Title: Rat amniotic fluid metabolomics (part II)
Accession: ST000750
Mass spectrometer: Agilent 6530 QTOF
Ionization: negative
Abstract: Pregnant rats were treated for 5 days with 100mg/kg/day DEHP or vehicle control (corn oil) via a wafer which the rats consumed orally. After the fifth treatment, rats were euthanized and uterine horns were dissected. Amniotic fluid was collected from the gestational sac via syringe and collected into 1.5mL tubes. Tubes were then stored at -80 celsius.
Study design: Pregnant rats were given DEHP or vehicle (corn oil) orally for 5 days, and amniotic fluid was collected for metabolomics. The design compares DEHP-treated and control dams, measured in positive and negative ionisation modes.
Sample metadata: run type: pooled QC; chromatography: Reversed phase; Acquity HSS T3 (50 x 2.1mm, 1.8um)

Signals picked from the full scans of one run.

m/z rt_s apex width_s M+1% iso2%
268.853 1579 1.2e3 9 - -
300.901 1580 9.4e2 31 39 -
173.928 1580 3.3e3 23 - -
189.912 1580 1.0e3 8 - -
219.839 1580 9.7e2 19 - -
149.919 1581 1.7e3 97 - -
246.889 1581 1.3e3 31 - -
207.924 1581 1.2e3 8 - -
117.025 1582 9.3e2 96 - -
899.649 1582 3.0e3 6 61 -
821.633 1582 2.7e3 7 51 50
917.609 1582 1.5e3 8 55 -
967.639 1582 1.4e3 6 - -
889.621 1583 1.1e3 6 - -
232.914 1583 1.5e3 66 - -
961.619 1583 1.4e3 9 65 31
169.836 1583 1.2e3 20 - -
967.629 1583 1.1e3 7 - -
270.851 1583 1.1e3 20 - -
197.809 1585 2.3e3 30 - -
201.888 1585 2.8e3 13 - -
260.902 1586 1.5e3 19 - -
195.850 1586 1.3e3 9 - -
195.812 1587 2.1e3 23 - -
132.873 1587 2.0e3 4 - -
278.891 1587 1.1e3 6 - -
289.918 1588 1.0e3 17 - -
180.973 1588 9.3e2 36 - -
182.900 1588 1.3e3 16 - -
917.631 1588 1.2e3 9 - -
189.916 1588 1.0e3 11 - -
943.622 1589 2.5e3 8 - -
207.923 1589 1.6e3 14 - -
256.235 1589 1.1e3 18 - -
983.621 1589 1.0e3 9 - -
848.652 1589 3.1e3 7 81 44
993.650 1589 2.4e3 7 - -
159.947 1589 2.2e3 21 - -
172.870 1589 1.5e3 29 - -
192.927 1589 1.5e3 16 - -
184.904 1589 1.3e3 5 - -
211.916 1589 9.7e2 9 - -
977.601 1589 9.5e2 8 - -
915.636 1590 1.9e3 8 52 -
115.955 1590 1.8e3 11 - -
193.943 1590 1.1e3 20 - -
256.236 1590 1.0e3 61 - -
173.928 1590 4.7e3 19 - -
987.633 1590 2.9e3 7 66 25
138.895 1590 1.9e3 14 - -
944.625 1590 1.7e3 8 - -
227.201 1590 1.5e3 21 - -
680.575 1591 4.8e3 6 45 39
994.653 1591 1.5e3 7 - -
352.919 1591 1.2e3 7 - -
203.971 1591 1.2e3 15 - -
690.606 1591 1.7e3 6 53 -
928.626 1591 1.1e3 6 - -
860.684 1591 9.9e2 8 - -
929.618 1591 9.5e2 7 71 -
369.240 1592 1.0e3 73 - -
194.827 1592 1.0e3 10 - -
270.849 1593 1.1e3 12 - -
629.491 1594 1.4e3 7 39 45
207.921 1594 1.1e3 4 - -
268.857 1594 1.1e3 5 - -
192.927 1595 1.2e3 80 - -
189.919 1595 9.6e2 3 - -
300.902 1595 9.4e2 6 - -
328.890 1596 9.8e2 43 - -
195.849 1597 1.3e3 5 - -
339.200 1598 3.7e3 83 26 -
249.845 1598 1.8e3 4 - -
293.783 1598 1.1e3 48 - -
201.884 1599 2.8e3 22 - -
195.850 1599 1.3e3 21 - -
289.831 1600 1.2e3 52 - -
102.937 1600 5.2e3 148 - -
248.964 1600 1.8e3 42 - -
269.838 1601 1.3e3 3 - -
137.894 1601 1.0e3 19 - -
287.836 1602 1.6e3 78 - -
268.856 1602 1.4e3 6 - -
158.892 1602 1.1e3 44 - -
291.787 1602 1.1e3 36 - -
249.843 1605 2.1e3 77 - -
268.851 1605 1.2e3 4 - -
440.885 1605 1.0e3 4 - -
190.902 1605 9.4e2 4 - -
260.902 1605 1.5e3 6 - -
248.966 1605 1.5e3 22 - -
219.836 1605 1.2e3 30 - -
270.850 1606 1.1e3 15 - -
218.958 1607 1.2e3 19 - -
189.916 1607 9.9e2 8 - -
184.909 1607 1.1e3 8 - -
197.812 1608 1.2e3 4 - -
159.947 1608 1.2e3 19 - -
291.792 1609 9.5e2 7 - -
509.326 1609 1.1e3 31 - -
173.927 1611 3.2e3 19 - -
195.813 1611 1.5e3 10 - -
269.840 1612 1.1e3 35 - -
245.893 1612 1.7e3 54 - -
655.507 1613 1.0e3 6 58 -
369.239 1613 1.1e3 34 - -
137.894 1613 1.0e3 51 - -
352.917 1613 9.9e2 16 - -
173.930 1614 2.8e3 5 - -
679.510 1614 1.1e3 8 59 52
833.677 1614 9.7e2 8 - -
372.901 1617 1.4e3 217 - -
328.890 1617 1.3e3 63 - -
509.332 1617 1.1e3 5 - -
268.856 1617 1.0e3 9 - -
508.873 1617 9.7e2 34 - -
195.851 1617 9.4e2 5 - -
201.880 1618 2.1e3 8 - -
189.913 1618 1.0e3 6 - -
298.861 1619 1.0e3 37 - -
260.901 1619 1.7e3 31 - -
174.879 1620 1.0e3 25 - -
190.904 1621 1.1e3 13 - -
201.885 1621 2.4e3 8 - -
195.811 1621 1.4e3 15 - -
845.676 1622 1.9e3 9 - -
172.870 1622 9.5e2 11 - -
859.691 1623 1.9e3 9 61 -
173.930 1624 2.6e3 3 - -
149.920 1624 1.5e3 5 - -
268.855 1624 1.1e3 3 - -
246.886 1625 1.1e3 3 - -
248.963 1626 1.9e3 10 - -
246.889 1626 1.2e3 45 - -
414.889 1626 1.2e3 24 - -
479.320 1626 1.1e3 46 - -
197.809 1627 1.5e3 30 - -
155.866 1627 1.9e3 127 - -
219.837 1627 1.3e3 17 - -
138.893 1629 1.1e3 7 - -
172.870 1629 9.4e2 8 - -
440.884 1630 1.2e3 5 - -
130.878 1630 1.2e3 53 - -
369.237 1631 1.3e3 17 - -
159.946 1631 1.2e3 8 - -
215.875 1631 9.8e2 6 - -
222.842 1632 1.0e3 17 - -
846.662 1632 2.6e3 8 72 54
943.636 1632 2.2e3 8 55 20
942.636 1633 3.4e3 8 62 36
278.904 1633 9.6e2 5 - -
856.688 1633 2.4e3 8 69 31
201.882 1634 2.5e3 14 - -
199.850 1634 2.5e3 73 - -
115.953 1636 1.1e3 9 - -
189.915 1636 9.4e2 14 - -
172.870 1637 1.0e3 10 - -
260.899 1638 1.5e3 13 - -
268.857 1638 1.1e3 4 - -
291.786 1638 9.7e2 4 - -
198.865 1639 9.4e2 9 - -
222.844 1640 9.6e2 8 - -
752.550 1640 3.6e3 7 61 22
656.576 1641 2.1e3 6 39 -
173.959 1641 1.0e3 4 - -
666.605 1642 1.5e3 7 49 -
231.870 1644 1.7e3 50 - -
195.849 1644 9.9e2 12 - -
245.891 1644 1.1e3 4 - -
246.887 1644 1.1e3 19 - -
248.964 1646 2.3e3 56 - -
289.833 1647 1.0e3 9 - -
482.876 1647 1.0e3 56 - -
218.959 1647 1.3e3 64 - -
508.874 1647 1.1e3 55 - -
346.899 1647 1.1e3 50 - -
190.904 1647 1.0e3 21 - -
285.878 1648 1.5e3 68 - -
246.890 1648 1.0e3 12 - -
201.879 1649 2.4e3 17 - -
414.889 1651 1.4e3 151 - -
195.851 1651 1.0e3 3 - -
268.858 1651 9.4e2 7 - -
684.591 1652 1.8e3 7 32 -
219.836 1652 1.1e3 16 - -
692.621 1653 3.2e3 7 51 -
260.898 1653 1.4e3 3 - -
682.590 1654 4.4e3 6 48 -
278.906 1654 1.1e3 7 - -
298.859 1654 1.0e3 13 - -
466.306 1655 9.4e2 13 - -
352.918 1656 1.1e3 49 - -
201.882 1657 2.8e3 8 - -
207.924 1657 1.1e3 7 - -
298.863 1657 1.0e3 11 - -
231.870 1659 1.5e3 20 - -
138.896 1660 1.3e3 13 - -
271.836 1660 1.1e3 59 - -
300.897 1660 1.0e3 4 - -
260.902 1662 1.5e3 49 - -
